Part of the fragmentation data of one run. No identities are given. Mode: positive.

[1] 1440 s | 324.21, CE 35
| m/z | norm. int. |
| --- | --- |
| 234.0779 | 125 |
| 244.2200 | 227 |
| 246.2039 | 259 |
| 250.2066 | 381 |
| 262.2009 | 119 |
| 264.2179 | 103 |
| 268.1523 | 999 |
| 278.1409 | 158 |
| 288.1673 | 543 |
| 306.1629 | 576 |

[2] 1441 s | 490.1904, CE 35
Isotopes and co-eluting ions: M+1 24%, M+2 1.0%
| m/z | norm. int. |
| --- | --- |
| 310.2413 | 82 |
| 454.2741 | 49 |
| 472.1736 | 999 |

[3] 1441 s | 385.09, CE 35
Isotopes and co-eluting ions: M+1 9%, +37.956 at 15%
| m/z | norm. int. |
| --- | --- |
| 223.0951 | 30 |
| 258.9990 | 96 |
| 264.9844 | 56 |
| 276.9237 | 355 |
| 295.0343 | 778 |
| 307.0553 | 58 |
| 324.9389 | 469 |
| 337.0835 | 44 |
| 348.9788 | 308 |
| 366.9337 | 999 |

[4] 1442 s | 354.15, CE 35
| m/z | norm. int. |
| --- | --- |
| 216.1358 | 348 |
| 217.0315 | 47 |
| 234.1250 | 999 |
| 235.0977 | 123 |
| 308.2990 | 115 |
| 336.2524 | 87 |

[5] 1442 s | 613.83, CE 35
| m/z | norm. int. |
| --- | --- |
| 494.5019 | 432 |
| 532.5305 | 877 |
| 539.4661 | 999 |
| 577.2018 | 196 |

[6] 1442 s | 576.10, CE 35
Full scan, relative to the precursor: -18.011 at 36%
| m/z | norm. int. |
| --- | --- |
| 277.2911 | 149 |
| 286.1896 | 251 |
| 304.2293 | 209 |
| 383.1523 | 138 |
| 396.0381 | 261 |
| 444.2061 | 107 |
| 486.2687 | 999 |
| 532.6329 | 304 |
| 539.5781 | 120 |
| 558.1981 | 698 |

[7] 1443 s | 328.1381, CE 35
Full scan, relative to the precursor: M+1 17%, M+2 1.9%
| m/z | norm. int. |
| --- | --- |
| 293.1100 | 50 |
| 311.1542 | 999 |

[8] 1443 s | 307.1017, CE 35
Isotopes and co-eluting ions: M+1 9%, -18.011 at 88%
| m/z | norm. int. |
| --- | --- |
| 145.0267 | 280 |
| 162.9677 | 45 |
| 211.0906 | 57 |
| 217.0111 | 42 |
| 241.0147 | 55 |
| 243.1514 | 64 |
| 261.0293 | 141 |
| 271.0241 | 301 |
| 279.1785 | 89 |
| 289.0226 | 999 |

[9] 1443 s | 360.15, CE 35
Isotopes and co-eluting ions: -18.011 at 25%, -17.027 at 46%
| m/z | norm. int. |
| --- | --- |
| 288.8725 | 34 |
| 324.8943 | 999 |
| 332.1628 | 91 |
| 342.0836 | 230 |
| 342.9099 | 86 |

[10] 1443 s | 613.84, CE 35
| m/z | norm. int. |
| --- | --- |
| 285.9753 | 186 |
| 433.8492 | 163 |
| 472.3054 | 151 |
| 493.1339 | 166 |
| 498.5547 | 149 |
| 523.6393 | 142 |
| 577.1053 | 311 |
| 581.7441 | 178 |
| 595.1915 | 722 |
| 596.3926 | 999 |

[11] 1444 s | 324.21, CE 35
| m/z | norm. int. |
| --- | --- |
| 224.1674 | 102 |
| 234.1182 | 99 |
| 244.1306 | 251 |
| 246.2178 | 305 |
| 250.2034 | 393 |
| 262.1560 | 117 |
| 268.1348 | 999 |
| 278.1957 | 123 |
| 288.1356 | 480 |
| 306.1235 | 577 |

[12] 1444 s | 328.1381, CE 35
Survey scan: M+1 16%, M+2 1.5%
| m/z | norm. int. |
| --- | --- |
| 293.0575 | 40 |
| 311.1586 | 999 |

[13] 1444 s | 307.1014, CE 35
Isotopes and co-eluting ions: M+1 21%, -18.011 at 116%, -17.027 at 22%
| m/z | norm. int. |
| --- | --- |
| 144.9900 | 103 |
| 229.0312 | 82 |
| 241.0561 | 114 |
| 243.0762 | 114 |
| 247.0407 | 65 |
| 253.0879 | 113 |
| 261.1601 | 184 |
| 271.0850 | 357 |
| 279.1467 | 82 |
| 289.0455 | 999 |

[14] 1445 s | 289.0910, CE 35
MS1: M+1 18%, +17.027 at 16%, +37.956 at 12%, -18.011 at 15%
| m/z | norm. int. |
| --- | --- |
| 126.9695 | 400 |
| 144.8559 | 78 |
| 162.9944 | 84 |
| 181.0659 | 91 |
| 222.9706 | 147 |
| 228.9884 | 154 |
| 242.9792 | 178 |
| 253.0548 | 208 |
| 271.0155 | 999 |
| 280.0941 | 449 |

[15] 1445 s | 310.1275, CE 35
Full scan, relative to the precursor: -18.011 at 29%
| m/z | norm. int. |
| --- | --- |
| 166.0064 | 151 |
| 178.1395 | 95 |
| 264.0948 | 380 |
| 282.0348 | 86 |
| 292.1387 | 999 |
| 292.9989 | 68 |

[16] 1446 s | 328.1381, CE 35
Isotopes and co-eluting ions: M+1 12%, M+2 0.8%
| m/z | norm. int. |
| --- | --- |
| 293.2372 | 37 |
| 311.1660 | 999 |

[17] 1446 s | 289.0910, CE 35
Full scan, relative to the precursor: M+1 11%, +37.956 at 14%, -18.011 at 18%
| m/z | norm. int. |
| --- | --- |
| 127.0297 | 294 |
| 169.0119 | 107 |
| 200.0510 | 122 |
| 208.0568 | 78 |
| 223.0754 | 174 |
| 243.1437 | 131 |
| 253.0692 | 374 |
| 261.2121 | 75 |
| 271.0476 | 999 |
| 280.0121 | 387 |

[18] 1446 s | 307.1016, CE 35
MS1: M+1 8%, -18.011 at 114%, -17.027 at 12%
| m/z | norm. int. |
| --- | --- |
| 145.0021 | 151 |
| 228.8582 | 59 |
| 241.0361 | 54 |
| 243.0854 | 59 |
| 246.8710 | 110 |
| 253.1996 | 133 |
| 261.0649 | 159 |
| 270.9423 | 301 |
| 278.9111 | 61 |
| 289.0342 | 999 |

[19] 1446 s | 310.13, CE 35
| m/z | norm. int. |
| --- | --- |
| 119.9879 | 39 |
| 166.0636 | 242 |
| 178.0655 | 69 |
| 264.0856 | 198 |
| 282.0796 | 151 |
| 292.0889 | 999 |

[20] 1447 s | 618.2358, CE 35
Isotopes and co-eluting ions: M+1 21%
| m/z | norm. int. |
| --- | --- |
| 292.0228 | 51 |
| 310.2050 | 83 |
| 328.1518 | 999 |
| 434.0658 | 48 |
| 446.4700 | 79 |
| 456.4053 | 77 |
| 564.4200 | 73 |
| 582.3041 | 103 |
| 600.4019 | 264 |
| 604.4277 | 175 |

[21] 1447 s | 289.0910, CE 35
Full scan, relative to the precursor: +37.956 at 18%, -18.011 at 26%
| m/z | norm. int. |
| --- | --- |
| 126.8863 | 329 |
| 168.9811 | 67 |
| 199.0181 | 112 |
| 207.8963 | 73 |
| 223.1711 | 91 |
| 235.1345 | 62 |
| 241.0522 | 68 |
| 253.0480 | 250 |
| 271.0655 | 999 |
| 280.1296 | 221 |

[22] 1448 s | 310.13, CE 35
| m/z | norm. int. |
| --- | --- |
| 120.0363 | 41 |
| 166.0634 | 201 |
| 178.1146 | 67 |
| 264.1946 | 239 |
| 282.0922 | 177 |
| 292.1535 | 999 |

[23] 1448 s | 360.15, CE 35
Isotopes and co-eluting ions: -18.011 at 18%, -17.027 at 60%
| m/z | norm. int. |
| --- | --- |
| 162.9508 | 47 |
| 288.8963 | 100 |
| 324.3513 | 85 |
| 325.0148 | 999 |
| 332.3225 | 215 |
| 342.0840 | 393 |
| 342.8681 | 37 |
| 350.9864 | 97 |

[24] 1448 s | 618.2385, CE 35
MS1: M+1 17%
| m/z | norm. int. |
| --- | --- |
| 310.1613 | 78 |
| 328.2068 | 999 |
| 330.3213 | 38 |
| 438.4525 | 39 |
| 456.0840 | 30 |
| 561.7175 | 45 |
| 582.4774 | 140 |
| 600.1737 | 141 |
| 601.3939 | 100 |

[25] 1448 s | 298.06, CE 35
| m/z | norm. int. |
| --- | --- |
| 136.0023 | 35 |
| 162.8841 | 88 |
| 208.0700 | 407 |
| 244.1619 | 33 |
| 268.0004 | 37 |
| 271.0277 | 56 |
| 280.0698 | 313 |
| 288.9963 | 999 |

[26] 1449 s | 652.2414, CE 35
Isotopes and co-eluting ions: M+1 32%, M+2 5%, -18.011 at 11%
| m/z | norm. int. |
| --- | --- |
| 454.2234 | 31 |
| 472.1855 | 104 |
| 490.2255 | 105 |
| 616.2206 | 116 |
| 634.1734 | 999 |

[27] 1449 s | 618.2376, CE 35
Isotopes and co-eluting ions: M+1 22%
| m/z | norm. int. |
| --- | --- |
| 264.1307 | 67 |
| 292.1968 | 53 |
| 309.9609 | 121 |
| 328.2243 | 999 |
| 527.8506 | 55 |
| 546.6437 | 91 |
| 582.3119 | 95 |
| 599.3997 | 66 |
| 600.3002 | 161 |
| 609.3932 | 63 |

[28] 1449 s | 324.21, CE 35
| m/z | norm. int. |
| --- | --- |
| 218.1117 | 62 |
| 234.0365 | 51 |
| 244.1497 | 132 |
| 246.2009 | 133 |
| 250.1353 | 239 |
| 262.1080 | 44 |
| 268.2500 | 999 |
| 278.3051 | 77 |
| 288.1105 | 216 |
| 306.2226 | 249 |

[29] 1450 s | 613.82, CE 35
| m/z | norm. int. |
| --- | --- |
| 388.8267 | 190 |
| 432.9824 | 464 |
| 451.0155 | 241 |
| 496.2360 | 388 |
| 558.1216 | 488 |
| 581.1019 | 449 |
| 586.5609 | 668 |
| 595.2622 | 999 |
| 596.4758 | 358 |
| 604.2843 | 409 |

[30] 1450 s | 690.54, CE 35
| m/z | norm. int. |
| --- | --- |
| 270.3368 | 376 |
| 466.3411 | 470 |
| 493.9562 | 525 |
| 511.3065 | 382 |
| 528.3569 | 500 |
| 606.6773 | 374 |
| 636.4736 | 410 |
| 654.3912 | 304 |
| 671.8410 | 756 |
| 672.4758 | 999 |

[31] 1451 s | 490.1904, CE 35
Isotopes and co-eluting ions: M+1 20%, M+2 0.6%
| m/z | norm. int. |
| --- | --- |
| 311.2151 | 78 |
| 455.2899 | 65 |
| 472.4746 | 231 |
| 473.2137 | 999 |

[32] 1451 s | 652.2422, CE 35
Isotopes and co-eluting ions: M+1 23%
| m/z | norm. int. |
| --- | --- |
| 310.1854 | 46 |
| 472.2219 | 129 |
| 490.2752 | 64 |
| 568.3773 | 32 |
| 598.3433 | 40 |
| 616.2412 | 188 |
| 634.2337 | 999 |

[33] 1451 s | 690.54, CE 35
| m/z | norm. int. |
| --- | --- |
| 214.2397 | 405 |
| 276.8103 | 151 |
| 421.1326 | 236 |
| 510.2292 | 236 |
| 511.4242 | 203 |
| 529.2969 | 185 |
| 617.2496 | 999 |
| 646.5458 | 331 |
| 654.2324 | 169 |

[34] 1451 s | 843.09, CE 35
| m/z | norm. int. |
| --- | --- |
| 306.2280 | 464 |
| 381.1049 | 554 |
| 825.3670 | 999 |

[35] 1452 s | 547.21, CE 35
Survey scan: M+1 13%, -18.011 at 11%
| m/z | norm. int. |
| --- | --- |
| 275.8098 | 186 |
| 367.1659 | 773 |
| 385.0727 | 204 |
| 406.8098 | 190 |
| 427.0726 | 330 |
| 447.7744 | 463 |
| 508.0982 | 200 |
| 528.9867 | 999 |
| 529.5895 | 893 |
| 538.6207 | 290 |

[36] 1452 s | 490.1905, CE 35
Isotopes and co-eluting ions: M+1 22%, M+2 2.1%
| m/z | norm. int. |
| --- | --- |
| 310.1737 | 39 |
| 311.2173 | 67 |
| 455.2103 | 53 |
| 472.4489 | 354 |
| 473.3257 | 999 |

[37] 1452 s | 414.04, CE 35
| m/z | norm. int. |
| --- | --- |
| 294.0998 | 188 |
| 324.0800 | 999 |
| 377.8901 | 65 |
| 381.2862 | 37 |
| 396.0471 | 190 |
| 405.2286 | 52 |

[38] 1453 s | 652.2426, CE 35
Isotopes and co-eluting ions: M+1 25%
| m/z | norm. int. |
| --- | --- |
| 310.1879 | 39 |
| 472.2914 | 127 |
| 490.0756 | 84 |
| 598.3351 | 50 |
| 616.2235 | 186 |
| 634.3160 | 999 |

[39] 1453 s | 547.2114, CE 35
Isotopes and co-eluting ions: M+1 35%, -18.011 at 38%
| m/z | norm. int. |
| --- | --- |
| 225.0372 | 65 |
| 259.0579 | 169 |
| 316.3939 | 78 |
| 367.1296 | 782 |
| 385.2533 | 487 |
| 438.9838 | 50 |
| 457.0062 | 402 |
| 468.9700 | 150 |
| 486.6653 | 196 |
| 529.1142 | 999 |

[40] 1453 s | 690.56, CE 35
| m/z | norm. int. |
| --- | --- |
| 396.0541 | 122 |
| 413.1904 | 95 |
| 510.3516 | 247 |
| 538.0370 | 201 |
| 547.3563 | 100 |
| 622.1818 | 199 |
| 626.3403 | 99 |
| 654.3372 | 297 |
| 662.9848 | 144 |
| 672.3950 | 999 |

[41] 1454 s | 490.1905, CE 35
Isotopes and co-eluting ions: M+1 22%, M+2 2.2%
| m/z | norm. int. |
| --- | --- |
| 310.2745 | 52 |
| 311.2476 | 64 |
| 455.3770 | 43 |
| 472.2504 | 294 |
| 473.2210 | 999 |

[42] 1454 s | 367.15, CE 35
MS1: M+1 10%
| m/z | norm. int. |
| --- | --- |
| 188.0866 | 206 |
| 205.0351 | 999 |
| 229.0849 | 88 |
| 247.1250 | 338 |
| 271.0821 | 70 |
| 276.2292 | 54 |
| 313.1719 | 44 |
| 331.1334 | 175 |
| 349.1775 | 437 |
| 350.3027 | 95 |

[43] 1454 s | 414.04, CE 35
| m/z | norm. int. |
| --- | --- |
| 191.1878 | 31 |
| 294.0480 | 83 |
| 324.0930 | 999 |
| 360.2392 | 41 |
| 378.1786 | 57 |
| 395.4625 | 250 |
| 396.2815 | 163 |
| 404.3474 | 41 |
| 405.1364 | 46 |

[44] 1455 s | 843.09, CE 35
| m/z | norm. int. |
| --- | --- |
| 543.4816 | 260 |
| 564.5328 | 726 |
| 582.3005 | 831 |
| 622.1339 | 653 |
| 680.3914 | 284 |
| 758.6996 | 348 |
| 774.4532 | 193 |
| 807.2064 | 240 |
| 824.0934 | 999 |

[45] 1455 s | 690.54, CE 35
| m/z | norm. int. |
| --- | --- |
| 367.3069 | 100 |
| 369.2902 | 95 |
| 528.3128 | 211 |
| 581.4045 | 159 |
| 600.0969 | 158 |
| 636.1801 | 111 |
| 648.5521 | 155 |
| 654.3322 | 279 |
| 672.3719 | 999 |
| 673.5666 | 86 |

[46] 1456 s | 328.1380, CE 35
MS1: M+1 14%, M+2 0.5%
| m/z | norm. int. |
| --- | --- |
| 310.1469 | 999 |

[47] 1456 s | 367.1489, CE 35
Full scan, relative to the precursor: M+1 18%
| m/z | norm. int. |
| --- | --- |
| 188.0718 | 187 |
| 205.0111 | 999 |
| 229.0953 | 102 |
| 247.0681 | 272 |
| 271.0644 | 63 |
| 313.0483 | 36 |
| 331.2756 | 94 |
| 349.1424 | 414 |
| 350.2244 | 98 |
| 357.7111 | 41 |

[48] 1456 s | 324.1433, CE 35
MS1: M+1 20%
| m/z | norm. int. |
| --- | --- |
| 234.2370 | 67 |
| 244.1711 | 147 |
| 246.2095 | 207 |
| 250.1502 | 253 |
| 262.1484 | 68 |
| 264.1284 | 68 |
| 268.1746 | 999 |
| 278.3104 | 73 |
| 288.1387 | 415 |
| 306.1303 | 449 |

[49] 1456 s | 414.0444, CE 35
| m/z | norm. int. |
| --- | --- |
| 294.0570 | 207 |
| 324.0866 | 999 |
| 378.3123 | 64 |
| 396.2189 | 185 |

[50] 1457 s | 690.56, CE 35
| m/z | norm. int. |
| --- | --- |
| 331.3739 | 368 |
| 382.4149 | 999 |
| 509.4924 | 180 |
| 528.0355 | 244 |
| 529.4581 | 516 |
| 564.4667 | 283 |
| 600.2195 | 301 |
| 636.8946 | 914 |
| 672.1863 | 306 |
| 673.1938 | 678 |

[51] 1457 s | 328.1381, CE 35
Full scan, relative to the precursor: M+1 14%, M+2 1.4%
| m/z | norm. int. |
| --- | --- |
| 310.1409 | 999 |

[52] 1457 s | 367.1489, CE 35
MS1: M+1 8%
| m/z | norm. int. |
| --- | --- |
| 188.0458 | 237 |
| 205.0712 | 999 |
| 229.2401 | 71 |
| 247.0284 | 339 |
| 271.1311 | 49 |
| 313.2419 | 63 |
| 331.1574 | 94 |
| 332.2681 | 44 |
| 349.1340 | 416 |
| 350.2014 | 104 |

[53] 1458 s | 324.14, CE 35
| m/z | norm. int. |
| --- | --- |
| 234.1458 | 108 |
| 244.2447 | 121 |
| 246.1372 | 211 |
| 250.0682 | 252 |
| 262.2313 | 111 |
| 264.1973 | 77 |
| 268.2264 | 999 |
| 278.1044 | 92 |
| 288.1336 | 476 |
| 306.2343 | 433 |

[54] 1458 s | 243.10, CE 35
| m/z | norm. int. |
| --- | --- |
| 225.0972 | 999 |

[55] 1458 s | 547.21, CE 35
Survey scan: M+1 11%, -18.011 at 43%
| m/z | norm. int. |
| --- | --- |
| 367.1283 | 214 |
| 392.1054 | 108 |
| 426.3646 | 120 |
| 456.9318 | 203 |
| 459.1027 | 83 |
| 468.9761 | 124 |
| 487.8638 | 74 |
| 511.3502 | 545 |
| 515.4337 | 93 |
| 529.1790 | 999 |

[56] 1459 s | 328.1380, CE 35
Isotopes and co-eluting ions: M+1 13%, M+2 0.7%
| m/z | norm. int. |
| --- | --- |
| 310.1323 | 999 |

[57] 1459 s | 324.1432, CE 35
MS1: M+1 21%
| m/z | norm. int. |
| --- | --- |
| 232.1409 | 78 |
| 244.2014 | 122 |
| 246.1703 | 345 |
| 250.1172 | 269 |
| 262.2266 | 103 |
| 264.1667 | 98 |
| 268.2382 | 999 |
| 278.2052 | 97 |
| 288.1669 | 525 |
| 306.1502 | 594 |

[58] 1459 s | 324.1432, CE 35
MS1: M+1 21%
| m/z | norm. int. |
| --- | --- |
| 234.1071 | 133 |
| 242.2467 | 92 |
| 259.7799 | 138 |
| 268.2610 | 154 |
| 269.2988 | 599 |
| 270.2682 | 125 |
| 271.9351 | 318 |
| 289.8840 | 999 |
| 308.1057 | 784 |
| 317.0915 | 106 |

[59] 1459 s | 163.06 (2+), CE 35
| m/z | norm. int. |
| --- | --- |
| 96.8028 | 46 |
| 114.8692 | 82 |
| 116.9895 | 999 |
| 126.4391 | 34 |
| 127.0506 | 82 |
| 135.0015 | 201 |
| 144.8951 | 892 |

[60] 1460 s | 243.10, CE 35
| m/z | norm. int. |
| --- | --- |
| 225.0273 | 999 |

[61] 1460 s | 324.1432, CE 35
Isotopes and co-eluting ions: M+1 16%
| m/z | norm. int. |
| --- | --- |
| 198.1089 | 72 |
| 248.1039 | 86 |
| 259.8807 | 120 |
| 268.0833 | 100 |
| 269.2312 | 571 |
| 270.1960 | 72 |
| 272.0627 | 132 |
| 280.1393 | 81 |
| 289.9084 | 999 |
| 308.1594 | 544 |

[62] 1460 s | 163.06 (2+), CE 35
| m/z | norm. int. |
| --- | --- |
| 84.8310 | 47 |
| 98.9713 | 33 |
| 106.9775 | 31 |
| 114.8944 | 131 |
| 116.8993 | 999 |
| 126.8910 | 128 |
| 134.8678 | 280 |
| 144.8776 | 943 |

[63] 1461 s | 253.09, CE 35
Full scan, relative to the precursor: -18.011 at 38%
| m/z | norm. int. |
| --- | --- |
| 126.9225 | 45 |
| 138.9358 | 37 |
| 186.7946 | 77 |
| 188.9103 | 129 |
| 193.0800 | 55 |
| 198.8569 | 174 |
| 206.9470 | 277 |
| 216.9256 | 444 |
| 223.0629 | 45 |
| 235.1213 | 999 |

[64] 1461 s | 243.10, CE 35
| m/z | norm. int. |
| --- | --- |
| 225.0519 | 999 |

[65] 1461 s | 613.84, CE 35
| m/z | norm. int. |
| --- | --- |
| 298.2507 | 73 |
| 433.3873 | 107 |
| 451.3664 | 89 |
| 455.1672 | 140 |
| 559.3516 | 311 |
| 564.1995 | 80 |
| 577.2418 | 134 |
| 578.2569 | 80 |
| 595.2518 | 999 |
| 596.3068 | 248 |

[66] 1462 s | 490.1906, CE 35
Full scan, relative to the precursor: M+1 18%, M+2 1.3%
| m/z | norm. int. |
| --- | --- |
| 310.2060 | 94 |
| 472.2009 | 999 |

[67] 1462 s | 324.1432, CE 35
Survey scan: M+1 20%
| m/z | norm. int. |
| --- | --- |
| 198.1931 | 97 |
| 229.2281 | 64 |
| 233.1114 | 76 |
| 234.1844 | 95 |
| 248.2459 | 132 |
| 269.1913 | 990 |
| 270.2071 | 170 |
| 280.0453 | 126 |
| 290.0626 | 308 |
| 308.1650 | 999 |

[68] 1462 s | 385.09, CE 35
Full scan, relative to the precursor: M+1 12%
| m/z | norm. int. |
| --- | --- |
| 258.9762 | 86 |
| 264.9731 | 60 |
| 276.8965 | 530 |
| 294.9380 | 956 |
| 307.0112 | 54 |
| 325.0496 | 547 |
| 336.9726 | 62 |
| 349.1526 | 360 |
| 366.4453 | 148 |
| 367.1254 | 999 |

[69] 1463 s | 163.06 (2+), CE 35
| m/z | norm. int. |
| --- | --- |
| 96.9953 | 41 |
| 106.9714 | 34 |
| 114.9839 | 61 |
| 116.9044 | 773 |
| 126.9436 | 94 |
| 134.9049 | 245 |
| 144.9479 | 999 |

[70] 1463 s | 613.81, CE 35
| m/z | norm. int. |
| --- | --- |
| 283.2179 | 289 |
| 284.0501 | 300 |
| 355.2858 | 225 |
| 370.0292 | 216 |
| 442.1273 | 494 |
| 554.3065 | 207 |
| 559.6484 | 317 |
| 577.4418 | 433 |
| 595.4140 | 866 |
| 596.1578 | 999 |

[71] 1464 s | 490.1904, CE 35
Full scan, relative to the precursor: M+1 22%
| m/z | norm. int. |
| --- | --- |
| 310.1729 | 80 |
| 472.3106 | 999 |

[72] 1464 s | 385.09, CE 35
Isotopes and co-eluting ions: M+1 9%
| m/z | norm. int. |
| --- | --- |
| 259.0060 | 135 |
| 265.1488 | 116 |
| 277.0265 | 271 |
| 294.9040 | 878 |
| 306.9001 | 96 |
| 324.9857 | 523 |
| 330.9239 | 30 |
| 337.0017 | 39 |
| 348.9650 | 485 |
| 367.0632 | 999 |

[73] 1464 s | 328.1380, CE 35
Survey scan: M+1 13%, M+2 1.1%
| m/z | norm. int. |
| --- | --- |
| 312.1636 | 999 |

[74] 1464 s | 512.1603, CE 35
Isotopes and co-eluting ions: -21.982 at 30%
| m/z | norm. int. |
| --- | --- |
| 230.2498 | 309 |
| 314.9233 | 451 |
| 349.1820 | 512 |
| 416.0740 | 182 |
| 422.1375 | 382 |
| 436.8055 | 238 |
| 458.3606 | 634 |
| 476.3934 | 760 |
| 494.2529 | 999 |
| 503.1875 | 364 |

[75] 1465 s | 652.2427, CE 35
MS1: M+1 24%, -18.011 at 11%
| m/z | norm. int. |
| --- | --- |
| 455.3273 | 45 |
| 472.2164 | 39 |
| 473.3391 | 138 |
| 491.2741 | 107 |
| 599.5131 | 50 |
| 617.3724 | 184 |
| 634.3936 | 90 |
| 635.3333 | 999 |

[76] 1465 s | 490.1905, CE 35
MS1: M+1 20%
| m/z | norm. int. |
| --- | --- |
| 310.1086 | 71 |
| 472.2204 | 999 |

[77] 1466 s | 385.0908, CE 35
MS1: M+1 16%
| m/z | norm. int. |
| --- | --- |
| 259.0652 | 140 |
| 264.9366 | 64 |
| 276.9758 | 374 |
| 294.9965 | 753 |
| 307.0493 | 65 |
| 325.0261 | 623 |
| 331.1371 | 42 |
| 336.9145 | 41 |
| 349.0318 | 391 |
| 367.1271 | 999 |

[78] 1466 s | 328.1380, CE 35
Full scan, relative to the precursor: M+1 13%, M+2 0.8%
| m/z | norm. int. |
| --- | --- |
| 310.2690 | 69 |
| 312.1303 | 999 |

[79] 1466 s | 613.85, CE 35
| m/z | norm. int. |
| --- | --- |
| 279.1299 | 95 |
| 375.0525 | 164 |
| 434.4008 | 151 |
| 439.2520 | 161 |
| 552.5187 | 56 |
| 567.8529 | 82 |
| 577.5860 | 198 |
| 595.2543 | 999 |
| 596.0645 | 177 |
| 596.6849 | 53 |

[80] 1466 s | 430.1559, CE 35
| m/z | norm. int. |
| --- | --- |
| 298.1707 | 999 |
| 412.3366 | 57 |

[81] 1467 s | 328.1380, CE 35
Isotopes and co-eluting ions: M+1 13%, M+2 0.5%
| m/z | norm. int. |
| --- | --- |
| 311.1617 | 999 |

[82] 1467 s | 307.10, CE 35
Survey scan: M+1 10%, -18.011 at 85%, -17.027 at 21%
| m/z | norm. int. |
| --- | --- |
| 145.0241 | 215 |
| 199.0233 | 61 |
| 241.0247 | 126 |
| 242.9680 | 73 |
| 253.0723 | 86 |
| 259.2233 | 84 |
| 261.0063 | 188 |
| 271.0439 | 305 |
| 289.0075 | 999 |
| 298.3545 | 79 |

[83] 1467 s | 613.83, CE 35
| m/z | norm. int. |
| --- | --- |
| 410.1097 | 301 |
| 431.9354 | 513 |
| 454.2103 | 476 |
| 464.4003 | 999 |
| 559.3707 | 477 |
| 594.8635 | 708 |
| 595.5570 | 656 |
| 596.5807 | 787 |

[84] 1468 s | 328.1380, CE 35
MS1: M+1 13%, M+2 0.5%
| m/z | norm. int. |
| --- | --- |
| 310.2160 | 82 |
| 312.2239 | 999 |

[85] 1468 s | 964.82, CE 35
| m/z | norm. int. |
| --- | --- |
| 469.3134 | 509 |
| 703.9297 | 999 |
| 778.1553 | 998 |
| 802.1735 | 677 |
| 879.9552 | 518 |
| 883.4334 | 560 |
| 928.4719 | 221 |
| 945.9377 | 806 |
| 946.5699 | 198 |

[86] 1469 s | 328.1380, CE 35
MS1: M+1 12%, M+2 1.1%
| m/z | norm. int. |
| --- | --- |
| 311.2128 | 999 |

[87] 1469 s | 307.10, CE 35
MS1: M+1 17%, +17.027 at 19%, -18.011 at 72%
| m/z | norm. int. |
| --- | --- |
| 191.0878 | 57 |
| 211.1158 | 68 |
| 234.9977 | 65 |
| 240.9347 | 92 |
| 252.8827 | 66 |
| 258.9518 | 75 |
| 261.0740 | 160 |
| 271.1159 | 366 |
| 279.1098 | 100 |
| 289.0753 | 999 |

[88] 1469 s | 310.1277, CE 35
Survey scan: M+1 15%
| m/z | norm. int. |
| --- | --- |
| 119.9741 | 45 |
| 166.1019 | 208 |
| 178.0240 | 83 |
| 264.1317 | 223 |
| 282.2025 | 176 |
| 292.1595 | 999 |

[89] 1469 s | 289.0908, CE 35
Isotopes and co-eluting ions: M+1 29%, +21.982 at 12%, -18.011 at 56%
| m/z | norm. int. |
| --- | --- |
| 127.0274 | 198 |
| 198.8872 | 272 |
| 200.1023 | 124 |
| 223.1280 | 176 |
| 229.1826 | 184 |
| 243.1094 | 160 |
| 253.1041 | 514 |
| 261.0167 | 133 |
| 271.1782 | 999 |
| 280.1466 | 147 |

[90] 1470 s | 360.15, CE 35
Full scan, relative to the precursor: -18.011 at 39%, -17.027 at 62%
| m/z | norm. int. |
| --- | --- |
| 197.8871 | 93 |
| 258.7824 | 42 |
| 288.7379 | 76 |
| 301.7673 | 41 |
| 314.1618 | 40 |
| 325.0966 | 999 |
| 332.3669 | 138 |
| 342.1667 | 490 |
| 342.9306 | 67 |
| 351.0686 | 90 |

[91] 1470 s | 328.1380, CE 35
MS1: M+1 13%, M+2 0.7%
| m/z | norm. int. |
| --- | --- |
| 311.1480 | 999 |

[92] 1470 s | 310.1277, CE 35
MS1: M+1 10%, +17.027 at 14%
| m/z | norm. int. |
| --- | --- |
| 120.0814 | 37 |
| 166.0087 | 198 |
| 178.0104 | 92 |
| 264.1699 | 242 |
| 282.1169 | 152 |
| 292.1618 | 999 |

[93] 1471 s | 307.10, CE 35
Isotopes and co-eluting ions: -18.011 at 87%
| m/z | norm. int. |
| --- | --- |
| 144.9112 | 290 |
| 210.8145 | 149 |
| 229.0789 | 89 |
| 235.2801 | 87 |
| 240.9130 | 171 |
| 243.0844 | 133 |
| 252.8857 | 88 |
| 260.9909 | 232 |
| 270.8724 | 402 |
| 288.9957 | 999 |

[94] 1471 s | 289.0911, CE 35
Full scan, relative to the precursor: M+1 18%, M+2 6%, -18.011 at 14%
| m/z | norm. int. |
| --- | --- |
| 126.9050 | 345 |
| 144.9203 | 126 |
| 199.0136 | 181 |
| 200.1764 | 77 |
| 207.0140 | 59 |
| 241.0274 | 127 |
| 243.0620 | 89 |
| 253.0222 | 283 |
| 270.9713 | 999 |
| 279.9934 | 377 |

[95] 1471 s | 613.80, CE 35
| m/z | norm. int. |
| --- | --- |
| 312.2277 | 71 |
| 417.4872 | 71 |
| 430.2933 | 102 |
| 436.4116 | 255 |
| 452.1557 | 179 |
| 523.4172 | 118 |
| 577.3181 | 290 |
| 578.3354 | 137 |
| 595.2789 | 999 |
| 596.5917 | 248 |

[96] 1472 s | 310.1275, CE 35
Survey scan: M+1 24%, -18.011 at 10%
| m/z | norm. int. |
| --- | --- |
| 119.9530 | 45 |
| 132.0392 | 32 |
| 166.0552 | 195 |
| 177.9858 | 97 |
| 264.1374 | 205 |
| 282.1482 | 155 |
| 292.1372 | 999 |

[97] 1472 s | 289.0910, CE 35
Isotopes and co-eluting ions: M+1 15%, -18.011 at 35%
| m/z | norm. int. |
| --- | --- |
| 127.0173 | 468 |
| 168.9487 | 110 |
| 199.8862 | 78 |
| 211.1171 | 92 |
| 223.0357 | 185 |
| 241.2952 | 94 |
| 243.0361 | 183 |
| 252.9954 | 547 |
| 270.9899 | 999 |
| 280.1219 | 418 |

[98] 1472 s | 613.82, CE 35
| m/z | norm. int. |
| --- | --- |
| 358.0477 | 111 |
| 404.3381 | 69 |
| 441.4332 | 78 |
| 452.3055 | 244 |
| 484.1932 | 79 |
| 512.0099 | 86 |
| 577.3478 | 137 |
| 585.1616 | 269 |
| 595.3596 | 999 |
| 596.3349 | 385 |

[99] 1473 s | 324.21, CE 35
| m/z | norm. int. |
| --- | --- |
| 218.0656 | 50 |
| 234.0925 | 48 |
| 244.2150 | 99 |
| 246.2165 | 134 |
| 250.1265 | 161 |
| 262.2888 | 47 |
| 268.2356 | 999 |
| 278.1871 | 69 |
| 288.1760 | 377 |
| 306.2507 | 321 |

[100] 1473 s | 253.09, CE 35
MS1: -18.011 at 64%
| m/z | norm. int. |
| --- | --- |
| 126.9549 | 75 |
| 189.0189 | 153 |
| 193.0337 | 45 |
| 198.9628 | 169 |
| 206.9614 | 177 |
| 217.0000 | 379 |
| 222.9275 | 72 |
| 225.1106 | 62 |
| 234.9656 | 999 |
| 236.0390 | 53 |

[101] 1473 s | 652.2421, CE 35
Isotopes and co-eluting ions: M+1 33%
| m/z | norm. int. |
| --- | --- |
| 310.1190 | 38 |
| 454.2523 | 35 |
| 472.2505 | 164 |
| 490.2111 | 59 |
| 616.2752 | 187 |
| 634.1871 | 999 |

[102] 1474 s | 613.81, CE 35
| m/z | norm. int. |
| --- | --- |
| 390.2748 | 207 |
| 434.3697 | 185 |
| 554.0761 | 92 |
| 559.5562 | 99 |
| 577.1432 | 223 |
| 578.3439 | 94 |
| 595.1716 | 999 |
| 596.2922 | 690 |
| 600.9399 | 234 |
| 603.1949 | 202 |

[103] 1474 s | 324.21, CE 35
| m/z | norm. int. |
| --- | --- |
| 234.2643 | 48 |
| 244.0963 | 55 |
| 246.2385 | 97 |
| 250.1718 | 120 |
| 264.2356 | 55 |
| 268.1532 | 999 |
| 278.2093 | 36 |
| 288.1362 | 187 |
| 306.1750 | 236 |

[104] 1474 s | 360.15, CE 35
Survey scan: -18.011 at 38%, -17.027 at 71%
| m/z | norm. int. |
| --- | --- |
| 144.8904 | 30 |
| 198.0066 | 42 |
| 270.0980 | 34 |
| 288.8510 | 81 |
| 325.0947 | 999 |
| 332.2888 | 104 |
| 342.0508 | 392 |
| 342.9627 | 111 |
| 350.8602 | 48 |

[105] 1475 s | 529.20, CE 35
| m/z | norm. int. |
| --- | --- |
| 204.8682 | 37 |
| 349.2371 | 48 |
| 367.2299 | 75 |
| 391.0841 | 37 |
| 493.2493 | 92 |
| 511.2213 | 999 |

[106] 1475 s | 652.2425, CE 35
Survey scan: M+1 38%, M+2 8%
| m/z | norm. int. |
| --- | --- |
| 310.2286 | 51 |
| 472.3124 | 176 |
| 490.2818 | 70 |
| 568.1992 | 40 |
| 598.1838 | 48 |
| 616.2585 | 230 |
| 634.3172 | 999 |

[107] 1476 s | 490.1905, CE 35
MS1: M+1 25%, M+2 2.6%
| m/z | norm. int. |
| --- | --- |
| 311.2263 | 68 |
| 455.1900 | 31 |
| 472.4419 | 182 |
| 473.2827 | 999 |

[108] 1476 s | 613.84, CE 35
| m/z | norm. int. |
| --- | --- |
| 290.2313 | 172 |
| 339.1523 | 200 |
| 451.4238 | 242 |
| 469.7380 | 240 |
| 529.4734 | 509 |
| 587.1107 | 743 |
| 595.2779 | 999 |

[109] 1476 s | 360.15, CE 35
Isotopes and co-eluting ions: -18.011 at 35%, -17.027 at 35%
| m/z | norm. int. |
| --- | --- |
| 180.9058 | 34 |
| 259.0729 | 36 |
| 288.8524 | 68 |
| 324.8672 | 999 |
| 332.1591 | 69 |
| 342.1250 | 410 |

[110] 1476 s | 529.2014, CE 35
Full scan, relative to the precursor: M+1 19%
| m/z | norm. int. |
| --- | --- |
| 349.2108 | 41 |
| 367.1898 | 71 |
| 493.3138 | 66 |
| 511.3184 | 999 |

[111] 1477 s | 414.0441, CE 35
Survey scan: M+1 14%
| m/z | norm. int. |
| --- | --- |
| 294.0635 | 221 |
| 306.0537 | 45 |
| 324.1157 | 999 |
| 396.0043 | 142 |

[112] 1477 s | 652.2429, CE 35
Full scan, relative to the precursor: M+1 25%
| m/z | norm. int. |
| --- | --- |
| 472.2791 | 121 |
| 490.2712 | 49 |
| 568.2293 | 31 |
| 616.2416 | 165 |
| 634.2721 | 999 |

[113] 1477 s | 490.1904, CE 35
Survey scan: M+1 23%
| m/z | norm. int. |
| --- | --- |
| 310.1242 | 65 |
| 311.2657 | 54 |
| 472.2045 | 455 |
| 473.2959 | 999 |

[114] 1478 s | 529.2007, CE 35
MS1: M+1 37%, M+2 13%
| m/z | norm. int. |
| --- | --- |
| 349.2202 | 41 |
| 367.1321 | 57 |
| 391.2119 | 43 |
| 493.1821 | 35 |
| 511.2578 | 999 |

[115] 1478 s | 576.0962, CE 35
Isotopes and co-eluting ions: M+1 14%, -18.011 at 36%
| m/z | norm. int. |
| --- | --- |
| 396.0986 | 607 |
| 414.3991 | 320 |
| 449.3132 | 147 |
| 486.0011 | 999 |
| 488.1396 | 223 |
| 539.0087 | 602 |
| 540.3036 | 247 |
| 541.3130 | 163 |
| 557.5175 | 412 |
| 558.2656 | 491 |

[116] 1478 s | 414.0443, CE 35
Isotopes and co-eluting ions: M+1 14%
| m/z | norm. int. |
| --- | --- |
| 294.0075 | 60 |
| 324.0417 | 999 |
| 378.0716 | 31 |
| 387.1865 | 55 |
| 396.1201 | 104 |
| 405.2705 | 34 |

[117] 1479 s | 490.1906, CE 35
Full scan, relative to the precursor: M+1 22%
| m/z | norm. int. |
| --- | --- |
| 310.1664 | 54 |
| 311.2019 | 75 |
| 472.2146 | 337 |
| 473.2068 | 999 |

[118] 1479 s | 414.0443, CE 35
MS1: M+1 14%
| m/z | norm. int. |
| --- | --- |
| 235.0684 | 107 |
| 282.1038 | 236 |
| 294.0406 | 222 |
| 324.9164 | 999 |
| 354.1765 | 137 |
| 376.1079 | 114 |
| 379.0591 | 255 |
| 382.1283 | 109 |
| 396.3329 | 90 |
| 397.1214 | 342 |

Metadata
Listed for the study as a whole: food metagenome, blank sample
Instrument: LTQ-FT (Thermo Fisher Scientific)
This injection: organism: food metagenome; food: Honey
Study: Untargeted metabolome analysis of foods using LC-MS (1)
